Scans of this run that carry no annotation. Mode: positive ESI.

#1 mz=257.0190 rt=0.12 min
strong (>30%): 111.089 189.032
medium (5-30%): 84.959

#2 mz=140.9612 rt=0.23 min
strong (>30%): 100.024 112.967 118.035
medium (5-30%): 55.946 71.940 82.014 96.972 99.935 116.972 117.946 130.977 135.956

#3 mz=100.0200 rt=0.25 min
strong (>30%): 56.965 58.998 71.952 77.008 82.014
medium (5-30%): 72.081 95.019
weak (<5%): 72.960

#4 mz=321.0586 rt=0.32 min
strong (>30%): 98.976 158.997 177.007 201.007 219.018 237.028 261.028 321.058
medium (5-30%): 85.029 110.975 149.012 165.007 189.008 231.017

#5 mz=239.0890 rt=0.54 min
strong (>30%): 239.089
medium (5-30%): 84.960 193.050 197.987 221.045
weak (<5%): 215.100

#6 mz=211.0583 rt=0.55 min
strong (>30%): 84.960 182.996 193.930 201.007 211.059
medium (5-30%): 102.970 105.037 128.951 151.039 165.054 179.034 188.924 205.928 207.018

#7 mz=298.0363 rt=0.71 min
strong (>30%): 257.011 275.021
medium (5-30%): 57.960 72.937 141.940 166.979 213.021 239.000

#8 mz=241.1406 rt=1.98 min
strong (>30%): 241.141
medium (5-30%): 153.071 181.047 181.064 201.021 213.091 219.031 223.095
weak (<5%): 79.920

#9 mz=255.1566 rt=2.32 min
strong (>30%): 255.156
medium (5-30%): 75.975 84.960 95.086 153.019 158.928 197.115 222.042 232.928 237.109

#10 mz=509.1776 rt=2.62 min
strong (>30%): 175.037 509.178

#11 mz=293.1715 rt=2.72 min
strong (>30%): 293.172
weak (<5%): 136.062 150.830 159.105 217.082

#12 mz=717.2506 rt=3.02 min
strong (>30%): 175.037 205.047
medium (5-30%): 279.083 294.085 311.292 325.105 347.960 355.754 370.437 377.248 415.136 495.235 717.249
weak (<5%): 141.173

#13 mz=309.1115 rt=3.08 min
strong (>30%): 249.091 277.086 294.088 309.110
medium (5-30%): 71.049 85.028 109.065 147.044 234.067 263.069 266.093 278.093 281.117 291.156

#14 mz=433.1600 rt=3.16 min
strong (>30%): 137.060 161.060 277.086 433.161
medium (5-30%): 249.091 259.098 295.094 309.114 373.145 401.137

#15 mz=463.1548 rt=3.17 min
strong (>30%): 463.157
medium (5-30%): 137.059
weak (<5%): 138.112 152.965 161.060 235.004 345.957

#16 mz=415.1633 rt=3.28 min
strong (>30%): 227.059 245.070 263.080 415.164
weak (<5%): 246.073

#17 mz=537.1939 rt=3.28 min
strong (>30%): 137.060 537.193
medium (5-30%): 203.071
weak (<5%): 57.949 101.126 131.049 151.039 182.866 187.077 316.141 405.159

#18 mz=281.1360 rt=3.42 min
strong (>30%): 281.136
weak (<5%): 93.070 95.086 105.070 107.086 123.081 125.096 151.111 169.086 191.106 217.123 238.180 263.125 263.166

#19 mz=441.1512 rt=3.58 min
strong (>30%): 225.075 244.091 426.127

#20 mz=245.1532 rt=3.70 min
strong (>30%): 97.101 125.096 185.132 199.148 245.155
medium (5-30%): 81.070 105.070 107.086 131.086 143.085 157.101 171.117 189.112 227.144

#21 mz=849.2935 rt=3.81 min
strong (>30%): 175.037 205.047 469.150
medium (5-30%): 137.059 515.844 670.943 784.589
weak (<5%): 89.048 184.108 224.976 466.155

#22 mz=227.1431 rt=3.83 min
strong (>30%): 227.145
medium (5-30%): 67.055 81.070 97.101 107.085 125.096 143.085 157.102 171.081 171.117 185.096 189.112 199.148 209.133

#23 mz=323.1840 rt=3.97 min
strong (>30%): 305.174 323.183
medium (5-30%): 71.086 81.070 93.070 95.086 99.080 107.049 123.080 131.086 139.075 161.096 259.170 287.164

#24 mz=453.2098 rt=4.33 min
strong (>30%): 209.078 453.205
medium (5-30%): 125.095 189.111 265.105 267.118
weak (<5%): 365.125 383.135

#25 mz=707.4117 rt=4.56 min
strong (>30%): 375.214
medium (5-30%): 337.177 338.180 355.188 356.191 357.202 373.198 374.202 376.217

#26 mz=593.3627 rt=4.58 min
strong (>30%): 251.179 297.185 337.216
medium (5-30%): 121.029 193.050 195.117 238.965 291.209 327.389 337.254 338.221 404.176 465.283 547.356

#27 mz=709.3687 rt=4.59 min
strong (>30%): 377.169
medium (5-30%): 338.177 355.187 356.195 357.205 373.199 375.216 376.216 378.174
weak (<5%): 286.854 374.202

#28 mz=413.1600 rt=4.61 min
strong (>30%): 373.199
medium (5-30%): 216.076 311.198 355.188 371.182 372.187 413.155

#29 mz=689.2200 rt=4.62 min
strong (>30%): 357.204 373.198
medium (5-30%): 121.028 273.073 339.155 353.173 355.187 356.191 358.207 359.180 359.219 371.181
weak (<5%): 354.177 372.187

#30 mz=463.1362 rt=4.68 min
strong (>30%): 109.101 137.060 147.005 463.136
medium (5-30%): 66.076 71.050 128.107 147.116 151.038 167.070 273.149

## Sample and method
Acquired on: Q Exactive
Preparation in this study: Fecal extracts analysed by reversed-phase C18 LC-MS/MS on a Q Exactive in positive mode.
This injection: run type: medium control
Data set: ONR Primary - Rat - fecal
Accession: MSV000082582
